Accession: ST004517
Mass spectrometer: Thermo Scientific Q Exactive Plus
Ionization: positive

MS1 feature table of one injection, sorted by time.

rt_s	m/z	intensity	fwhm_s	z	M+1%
457	371.251	2.9e6	4	2	32
457	679.410	2.4e6	4	1	30
457	417.216	2.1e6	4	1	22
457	724.468	1.4e6	4	1	34
457	386.275	8.7e5	8	1	15
457	359.713	6.6e5	4	2	26
457	362.738	6.4e5	4	2	35
458	534.290	2.3e6	4	2	52
458	594.400	1.6e6	3	1	35
458	295.102	8.8e5	5	1	12
458	534.348	6.7e5	4	1	37
458	432.347	6.1e5	4	1	33
458	338.194	2.0e6	4	2	31
458	711.420	1.5e6	10	1	24
458	346.707	1.4e6	4	2	29
458	188.128	7.6e5	4	-	-
459	659.356	1.7e6	4	2	69
460	409.259	9.8e5	10	2	43
461	299.113	3.3e6	4	1	15
461	237.076	1.4e6	4	1	12
461	321.095	1.1e6	4	1	15
461	615.840	9.6e5	4	2	68
461	622.401	7.1e5	5	1	32
461	504.337	6.9e5	6	-	-
461	383.243	6.6e5	3	-	-
462	316.139	1.1e6	4	1	13
462	480.234	8.5e5	4	1	24
462	193.050	8.4e5	4	-	-
462	344.170	6.4e5	4	-	-
462	548.327	4.7e6	4	1	26
462	492.291	4.6e6	4	1	23
462	531.301	7.2e5	4	1	28
464	710.416	4.3e6	10	-	-
464	347.199	3.7e6	6	2	35
464	378.241	1.1e6	6	2	37
464	337.176	9.3e5	4	1	21
465	437.159	1.2e6	4	1	23
466	371.216	1.2e6	11	2	31
466	422.174	1.0e6	4	1	20
466	724.396	9.6e5	10	1	34
467	393.264	4.0e6	4	2	42
467	723.436	1.4e6	4	1	33
467	768.494	9.2e5	4	1	42
467	381.726	8.9e5	3	-	-
467	384.751	6.0e5	4	2	50
469	360.207	2.1e6	3	2	31
469	368.720	1.2e6	3	2	26
469	518.317	6.5e5	5	1	22
470	424.190	2.8e6	4	1	21
470	562.286	1.3e6	3	2	65
470	650.389	1.1e6	3	1	39
470	431.272	9.7e5	10	2	44
472	755.446	9.3e5	10	1	26
474	430.301	6.9e5	9	1	21
474	369.212	4.0e6	6	2	36
474	754.443	2.6e6	10	-	-
474	400.254	1.9e6	6	2	34
476	592.354	4.8e6	4	1	27
476	575.327	8.3e5	4	1	24
477	424.190	4.4e6	4	1	22
477	303.170	2.1e6	4	1	15
477	403.739	7.6e5	4	2	34
477	393.730	7.0e5	11	-	-
477	406.764	6.6e5	4	2	45
478	415.277	4.1e6	4	2	38
478	812.521	7.3e5	4	1	38
478	115.039	9.1e5	3	-	-
478	440.228	7.5e5	4	1	30
478	163.133	6.9e5	8	-	-
479	382.220	2.5e6	4	2	37
479	798.468	1.8e6	10	1	38
479	145.049	1.6e6	3	1	6
479	127.039	1.3e6	5	1	8
479	390.733	1.2e6	3	-	-
480	1108.552	3.6e6	4	1	58
480	457.155	3.1e6	4	1	18
480	97.028	3.0e6	4	-	-
480	325.113	2.3e6	4	1	16
480	393.229	2.2e6	11	1	10
480	565.771	1.9e6	4	2	56
480	85.028	1.6e6	4	-	-
480	577.308	1.6e6	4	2	69
480	259.081	1.2e6	4	1	11
480	453.285	1.2e6	8	2	42
480	163.060	1.2e6	4	-	-
480	576.301	1.1e6	4	2	61
480	241.071	1.1e6	4	-	-
480	946.499	6.2e5	3	1	47
481	384.715	8.3e5	10	2	34
483	364.244	8.1e5	4	2	39
483	606.333	7.1e5	11	1	28
483	562.343	6.2e5	6	1	19
484	343.139	4.4e6	5	1	19
484	388.197	3.0e6	5	1	15
484	365.121	2.8e6	5	1	18
484	237.076	2.0e6	4	1	13
485	391.225	4.5e6	6	2	38
485	422.267	1.4e6	8	2	47
485	267.134	6.0e5	4	-	-
486	828.515	4.3e6	3	1	40
